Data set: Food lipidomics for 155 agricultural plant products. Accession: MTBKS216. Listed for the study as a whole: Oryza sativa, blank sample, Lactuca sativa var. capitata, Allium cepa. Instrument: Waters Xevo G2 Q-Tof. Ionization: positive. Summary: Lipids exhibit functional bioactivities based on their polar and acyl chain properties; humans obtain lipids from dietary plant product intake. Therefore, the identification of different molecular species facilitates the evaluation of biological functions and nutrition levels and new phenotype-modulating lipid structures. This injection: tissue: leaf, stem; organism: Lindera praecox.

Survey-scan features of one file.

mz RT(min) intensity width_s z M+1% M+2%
935.8900 10.28 4.7e2 3 - - -
128.1102 10.28 4.3e2 1 - - -
714.5242 10.28 3.6e2 1 - - -
1002.9812 10.28 5.1e2 2 - - -
149.9315 10.29 8.9e2 9 - - -
171.1461 10.29 6.2e2 2 - - -
1050.9327 10.29 4.7e2 2 - - -
873.5803 10.29 3.4e2 5 - - -
392.2862 10.29 5.4e2 2 - - -
893.5345 10.29 3.6e2 5 - - -
155.1197 10.29 3.5e2 2 - - -
880.8500 10.29 3.2e2 3 1 71 -
1091.9605 10.29 3.1e2 3 - - -
871.5649 10.30 1.3e3 12 - - -
427.3752 10.30 4.0e2 5 - - -
880.8347 10.30 4.1e2 1 - - -
1050.8967 10.30 4.0e2 3 - - -
114.0928 10.31 3.4e2 2 - - -
155.1131 10.32 3.2e2 3 - - -
190.9588 10.33 6.7e2 9 - - -
1003.9801 10.33 4.1e2 1 - - -
392.2958 10.33 3.5e2 2 - - -
279.1546 10.33 3.2e2 2 - - -
149.0249 10.33 7.6e2 7 - - -
872.5883 10.33 6.1e2 2 - - -
894.5469 10.33 3.5e2 3 - - -
188.9608 10.33 5.8e2 2 - - -
171.1487 10.33 4.8e2 2 - - -
797.7553 10.33 3.3e2 4 - - -
371.3177 10.33 2.9e2 2 - - -
690.4997 10.34 4.8e2 3 - - -
536.4304 10.34 9.1e2 2 - - -
139.1219 10.34 4.3e2 2 - - -
114.0894 10.35 7.0e2 6 - - -
392.2838 10.35 3.2e2 2 - - -
183.1510 10.36 4.8e2 7 - - -
714.5084 10.36 4.1e2 4 - - -
998.9032 10.36 3.3e2 2 - - -
114.0931 10.36 3.2e2 1 - - -
857.7284 10.36 3.7e2 4 - - -
206.1543 10.36 3.3e2 2 - - -
169.1353 10.37 1.2e3 5 - - -
183.1470 10.37 4.4e2 2 - - -
796.7593 10.37 4.1e2 2 - - -
125.1055 10.37 5.9e2 2 - - -
1412.0556 10.37 4.0e2 1 - - -
961.8595 10.37 5.1e2 2 - - -
649.6004 10.38 4.8e2 2 - - -
170.1299 10.39 1.1e3 23 - - -
796.7303 10.39 3.4e2 2 - - -
205.2003 10.39 3.2e2 3 - - -
391.2814 10.39 1.4e3 7 - - -
667.7128 10.39 1.2e3 3 - - -
147.9292 10.39 7.1e2 4 - - -
690.5096 10.39 5.3e2 5 - - -
139.1254 10.39 3.1e2 3 - - -
960.8975 10.40 1.1e3 3 1 88 -
151.1197 10.40 2.8e2 3 - - -
960.8737 10.41 1.1e3 5 - - -
1412.0232 10.41 6.7e2 4 - - -
149.0239 10.41 7.2e2 3 - - -
857.7520 10.41 3.3e2 3 - - -
427.3735 10.41 2.9e2 2 - - -
1131.0101 10.42 5.6e2 4 - - -
1018.9083 10.42 4.4e2 3 - - -
925.8757 10.42 2.9e2 2 - - -
1410.0230 10.42 1.1e3 4 - - -
149.0236 10.43 1.0e3 12 - - -
1019.8940 10.43 6.4e2 2 - - -
114.0908 10.43 3.8e2 1 - - -
964.9206 10.43 2.9e2 2 - - -
128.1101 10.43 6.0e2 3 - - -
922.8797 10.43 4.4e2 4 - - -
888.8636 10.43 3.9e2 2 - - -
928.8671 10.43 3.7e2 2 - - -
688.4871 10.43 3.5e2 2 - - -
1411.0181 10.44 1.3e3 4 - - -
695.4619 10.44 4.9e2 2 - - -
167.0397 10.44 4.8e2 1 - - -
536.4416 10.44 4.6e2 3 - - -
1411.0436 10.44 1.3e3 3 1 48 -
871.5817 10.44 9.8e2 2 - - -
149.9327 10.44 7.3e2 10 - - -
692.7279 10.44 4.9e2 3 1 53 -
945.7375 10.44 4.4e2 2 - - -
649.6893 10.44 4.2e2 2 - - -
137.1065 10.44 2.9e2 3 - - -
960.8901 10.44 9.7e2 3 - - -
171.1471 10.44 7.0e2 1 - - -
872.5574 10.44 5.0e2 3 - - -
898.8581 10.45 5.2e2 6 - - -
301.2177 10.45 4.7e2 3 - - -
1413.0138 10.45 3.6e2 1 - - -
894.8349 10.45 3.4e2 3 - - -
927.8808 10.45 3.0e2 2 - - -
667.6955 10.45 8.4e2 2 - - -
987.9160 10.45 8.2e2 2 - - -
928.8831 10.45 4.0e2 3 - - -
155.1194 10.45 3.5e2 5 - - -
142.1248 10.46 3.0e2 2 - - -
690.5248 10.46 3.6e2 5 - - -
1131.9921 10.46 3.4e2 2 - - -
125.1094 10.46 3.3e2 1 - - -
899.8716 10.46 2.9e2 3 - - -
954.8880 10.47 6.1e2 1 - - -
128.1065 10.47 5.4e2 5 - - -
463.4835 10.47 4.4e2 3 - - -
857.7430 10.47 3.6e2 2 - - -
1052.9976 10.47 3.1e2 3 - - -
872.5706 10.47 6.7e2 5 - - -
147.9333 10.48 8.4e2 8 - - -
872.5860 10.48 7.4e2 3 - - -
1131.0352 10.48 4.9e2 3 1 80 -
893.5325 10.48 4.8e2 2 - - -
301.2126 10.48 4.5e2 3 - - -
183.1422 10.48 3.6e2 2 - - -
114.0921 10.48 3.4e2 7 - - -
537.4431 10.48 2.9e2 3 - - -
1410.0257 10.48 6.9e2 5 - - -
986.9171 10.48 6.9e2 5 - - -
1018.9101 10.48 4.4e2 2 - - -
1412.0374 10.48 4.4e2 2 1 26 -
125.1049 10.48 3.2e2 2 - - -
1409.9993 10.48 8.4e2 3 - - -
946.7988 10.48 5.5e2 2 - - -
190.9572 10.48 5.2e2 2 - - -
151.0973 10.48 3.1e2 2 - - -
923.8845 10.48 3.1e2 2 - - -
953.8739 10.49 5.0e2 3 - - -
888.8382 10.49 4.8e2 1 - - -
1245.0697 10.49 4.5e2 3 - - -
397.3841 10.49 4.3e2 5 - - -
149.0183 10.50 6.0e2 3 - - -
427.3704 10.50 4.4e2 3 - - -
188.9645 10.50 4.3e2 4 - - -
392.2899 10.50 3.9e2 2 - - -
1003.7219 10.50 3.4e2 6 1 94 -
118.0883 10.50 2.9e2 2 - - -
912.8419 10.50 1.7e3 2 - - -
129.1000 10.51 3.8e2 3 - - -
690.5031 10.51 3.7e2 2 - - -
536.4257 10.51 3.6e2 3 - - -
153.1332 10.51 3.0e2 1 - - -
190.9596 10.51 7.6e2 3 - - -
139.1230 10.51 4.1e2 3 - - -
873.5732 10.51 3.5e2 2 - - -
188.9582 10.52 7.7e2 14 - - -
190.9535 10.52 6.4e2 2 - - -
125.1093 10.52 5.4e2 2 - - -
894.8429 10.52 4.1e2 2 - - -
183.1488 10.52 3.1e2 2 - - -
913.8707 10.52 1.1e3 2 - - -
947.8318 10.52 3.5e2 3 - - -
129.1034 10.53 3.6e2 7 - - -
147.9294 10.53 8.6e2 3 - - -
190.9568 10.53 5.1e2 3 - - -
893.5267 10.54 4.3e2 3 - - -
338.3376 10.54 3.1e2 4 - - -
871.5744 10.55 1.2e3 9 - - -
1053.0072 10.55 9.1e2 4 - - -
151.1236 10.55 3.8e2 2 - - -
111.0949 10.55 6.7e2 2 - - -
978.8984 10.55 5.0e2 2 - - -
936.8729 10.55 3.5e2 2 - - -
195.1266 10.55 3.4e2 3 - - -
128.1039 10.55 3.1e2 3 - - -
964.9020 10.56 5.4e2 2 - - -
872.5886 10.56 5.2e2 4 - - -
914.8734 10.56 2.9e2 4 - - -
1055.0357 10.56 2.9e2 3 - - -
537.4433 10.57 3.2e2 2 - - -
1219.0403 10.57 1.2e3 6 1 67 -
871.5613 10.57 1.0e3 4 1 67 -
690.4948 10.57 4.5e2 5 - - -
171.1502 10.57 3.9e2 1 - - -
1054.0123 10.58 8.2e2 2 1 45 20
893.5463 10.59 4.3e2 3 - - -
142.1247 10.59 3.9e2 1 - - -
391.2840 10.59 1.3e3 13 1 30 -
129.1076 10.59 3.7e2 2 - - -
758.5690 10.59 3.1e2 2 - - -
188.9611 10.60 6.9e2 4 - - -
190.9540 10.60 3.7e2 2 - - -
1261.0706 10.60 3.0e2 1 - - -
1221.0608 10.60 2.9e2 5 - - -
718.7381 10.60 7.6e2 5 - - -
147.9309 10.60 6.1e2 4 - - -
719.7561 10.60 3.6e2 3 - - -
966.8864 10.61 9.4e2 1 - - -
188.9569 10.61 7.1e2 5 - - -
338.3432 10.61 3.2e2 3 - - -
967.8922 10.62 7.8e2 2 - - -
190.9581 10.62 6.5e2 5 - - -
167.0356 10.62 3.4e2 3 - - -
1246.0575 10.62 3.9e2 2 1 34 -
279.1543 10.63 3.7e2 3 - - -
1220.0811 10.63 6.0e2 2 - - -
158.1512 10.63 3.3e2 1 - - -
149.9318 10.64 8.9e2 13 - - -
955.9163 10.64 6.1e2 2 - - -
